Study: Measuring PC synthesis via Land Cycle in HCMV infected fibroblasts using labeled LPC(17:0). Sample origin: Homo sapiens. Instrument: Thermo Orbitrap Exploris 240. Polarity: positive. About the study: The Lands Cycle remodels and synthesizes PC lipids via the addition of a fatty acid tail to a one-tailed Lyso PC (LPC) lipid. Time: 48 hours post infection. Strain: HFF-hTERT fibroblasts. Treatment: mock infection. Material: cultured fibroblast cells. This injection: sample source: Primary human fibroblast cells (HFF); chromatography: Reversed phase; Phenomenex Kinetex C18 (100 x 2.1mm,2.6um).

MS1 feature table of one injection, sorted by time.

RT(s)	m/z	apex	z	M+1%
1073	488.3007	1.2e5	1	33
1073	478.3891	6.0e5	-	-
1073	478.3164	5.4e5	-	-
1073	520.3632	5.0e5	1	34
1073	257.2668	4.8e5	-	-
1073	418.2589	4.6e5	-	-
1073	628.5511	4.0e5	1	41
1073	656.5825	3.3e5	-	-
1073	562.4104	2.4e5	-	-
1073	684.6137	2.1e5	-	-
1073	520.4359	2.0e5	-	-
1073	484.1555	1.5e5	-	-
1073	531.2717	1.3e5	-	-
1073	684.3223	7.7e4	-	-
1073	551.3557	7.2e4	-	-
1073	532.3633	7.0e4	-	-
1073	431.2428	7.0e4	-	-
1073	611.4135	5.1e4	-	-
1073	439.4622	5.1e4	-	-
1074	489.2248	6.5e5	1	33
1074	422.2174	2.0e5	-	-
1074	751.5622	5.4e4	-	-
1074	526.4312	5.1e4	-	-
1075	341.2687	7.7e4	-	-
1075	461.3093	9.1e4	-	-
1076	588.5106	9.4e4	-	-
1076	465.2676	5.2e4	-	-
1077	484.2691	4.7e5	1	33
1077	408.2381	4.8e4	-	-
1078	660.3530	5.3e4	-	-
1079	209.1172	4.8e5	-	-
1079	568.3633	4.6e5	-	-
1079	502.3527	3.9e5	-	-
1079	404.2068	3.0e5	-	-
1079	450.3578	2.8e5	-	-
1079	419.2621	1.3e5	-	-
1079	548.3582	1.2e5	-	-
1079	554.3477	9.6e4	-	-
1079	415.2115	4.8e4	-	-
1080	479.3198	1.8e5	-	-
1080	396.3321	8.3e4	-	-
1083	390.2276	5.0e4	-	-
1083	521.4393	8.5e4	-	-
1083	514.3950	8.4e4	-	-
1083	720.4107	5.0e4	-	-
1084	395.2260	2.9e5	-	-
1084	602.4474	6.9e4	-	-
1087	506.3114	7.8e4	-	-
1087	570.3696	5.1e4	-	-
1088	286.3013	4.8e4	-	-
1090	393.2906	8.7e4	-	-
1091	442.2948	1.4e5	-	-
1091	560.4793	8.1e4	-	-
1091	563.4130	7.1e4	-	-
1092	494.4112	1.5e5	-	-
1092	251.1642	1.1e5	-	-
1092	528.4107	1.6e5	-	-
1092	209.2012	7.6e4	-	-
1097	377.1962	9.4e4	-	-
1105	382.1708	1.7e5	1	20
1105	646.4736	5.4e4	-	-
1113	466.2588	2.0e5	-	-
1113	601.5231	1.2e5	-	-
1113	516.3319	9.3e4	-	-
1114	454.3740	9.7e4	1	29
1115	460.3058	2.5e5	-	-
1115	484.3844	1.5e5	-	-
1115	419.2432	1.3e5	-	-
1115	488.3371	1.0e5	-	-
1115	713.6482	6.9e4	-	-
1115	529.4139	5.3e4	-	-
1119	210.1206	7.3e4	-	-
1121	410.1656	5.1e4	-	-
1124	380.3525	6.6e4	-	-
1124	572.4884	1.4e5	-	-
1124	728.6667	8.2e4	-	-
1124	596.3583	5.5e4	-	-
1124	258.2701	5.4e4	-	-
1126	401.1839	9.5e4	-	-
1128	335.2792	6.3e4	-	-
1128	512.2641	5.6e4	-	-
1129	548.3944	5.4e4	-	-
1134	585.4837	5.9e4	-	-
1134	630.5573	5.6e4	-	-
1139	366.3731	6.8e4	-	-
1139	573.4918	4.9e4	-	-
1141	443.2309	6.0e4	-	-
1143	665.3085	7.7e4	-	-
1150	490.3163	5.3e4	-	-
1152	279.1590	1.6e5	1	24
1152	506.4203	6.1e4	-	-
1153	449.1547	5.1e4	-	-
1157	563.4285	4.0e5	-	-
1157	399.3665	7.9e4	-	-
1157	968.8628	5.2e4	-	-
1158	962.9086	7.2e4	-	-
1158	750.5588	9.8e4	-	-
1159	907.2609	4.9e4	-	-
1186	359.2048	1.9e5	-	-
1186	564.4317	1.6e5	-	-
1186	278.2454	1.4e5	-	-
1186	983.8826	1.2e5	-	-
1186	410.3478	7.7e4	-	-
1186	962.9077	7.6e4	-	-
1186	932.8639	6.9e4	-	-
1186	944.8636	5.2e4	-	-
1186	593.4659	4.9e4	-	-
1189	956.8636	1.4e5	-	-
1189	358.3681	1.0e5	-	-
1189	674.5051	8.7e4	-	-
1189	988.9229	6.5e4	-	-
1189	751.5623	5.6e4	-	-
1189	946.8791	5.1e4	-	-
1189	472.4359	5.1e4	-	-
1206	424.2175	1.3e5	-	-
1209	467.1651	1.1e5	-	-
1209	543.4296	4.9e4	-	-
1218	470.3687	7.0e4	-	-
1220	443.2986	5.1e4	-	-
1220	212.2009	8.2e4	-	-
1220	357.3184	7.4e4	-	-
1223	935.8825	5.5e4	-	-
1224	657.5856	1.5e5	-	-
1224	474.0711	9.3e4	-	-
1225	306.2769	8.6e4	-	-
1225	225.1961	7.2e4	-	-
1230	536.4002	9.8e4	-	-
1234	349.2949	6.3e4	-	-
1234	353.2663	5.9e4	-	-
1235	454.2278	5.2e4	-	-
1244	479.3925	2.0e5	-	-
1244	503.3561	1.2e5	1	19
1244	440.3583	9.8e4	-	-
1244	766.5809	5.5e4	-	-
1258	879.7403	5.1e4	-	-
1264	414.2701	1.9e5	-	-
1268	535.1525	7.8e4	-	-
1269	906.2598	5.2e4	-	-
1272	363.1568	1.3e5	-	-
1272	660.4892	1.1e5	-	-
1272	381.2977	8.1e4	-	-
1272	285.1539	5.6e4	-	-
1274	513.8426	5.7e4	-	-
1284	285.2981	3.6e5	-	-
1285	451.3614	8.4e4	-	-
1287	469.2196	1.8e5	-	-
1289	426.3426	5.1e4	-	-
1296	430.2588	5.0e4	-	-
1305	462.1467	4.8e4	-	-
1309	718.5316	5.9e4	-	-
1310	295.9566	1.2e5	-	-
1310	435.3218	8.7e4	-	-
1310	757.3565	5.0e4	-	-
1310	445.2695	4.9e4	-	-
1311	520.3333	9.8e4	-	-
1311	310.0086	8.3e4	-	-
1311	507.3655	6.7e4	-	-
1311	704.5157	6.6e4	-	-
1311	476.3065	6.4e4	-	-
1312	446.2901	7.0e4	-	-
1312	397.1414	6.6e4	-	-
1312	564.3591	1.1e5	-	-
1313	445.2334	1.9e5	1	25
1313	579.4026	7.6e4	-	-
1313	608.3854	9.0e4	-	-
1314	415.1520	6.0e4	-	-
1315	488.8728	8.8e4	-	-
1315	497.3819	1.1e5	1	37
1315	607.4339	6.1e4	-	-
1316	362.9265	1.6e5	-	-
1316	608.8772	1.1e5	-	-
1316	828.8104	6.6e4	-	-
1316	429.2403	6.2e4	-	-
1316	439.1883	5.1e4	-	-
1317	556.8603	7.1e4	-	-
1317	787.8419	6.8e4	-	-
1317	447.9041	6.5e4	-	-
1317	744.8522	5.7e4	-	-
1317	226.9515	4.0e5	1	4
1317	838.8387	1.7e5	1	14
1317	692.8353	1.2e5	-	-
1317	420.8851	9.3e4	-	-
1317	906.8254	8.5e4	-	-
1317	540.8896	8.1e4	-	-
1317	719.8543	5.7e4	-	-
1317	676.8650	5.5e4	-	-
1318	770.8515	2.2e5	-	-
1318	624.8479	9.6e4	-	-
1318	379.1309	8.6e4	-	-
1318	760.8228	8.5e4	-	-
1318	651.8668	5.0e4	-	-
1319	430.9139	4.5e5	-	-
1319	702.8641	2.9e5	1	13
1319	498.9014	2.7e5	-	-
1319	566.8889	2.6e5	1	11
1319	634.8765	2.3e5	1	11
1319	472.9021	7.5e4	-	-
1319	492.8845	7.0e4	-	-
1319	424.8970	6.3e4	-	-
1319	696.8473	5.8e4	-	-
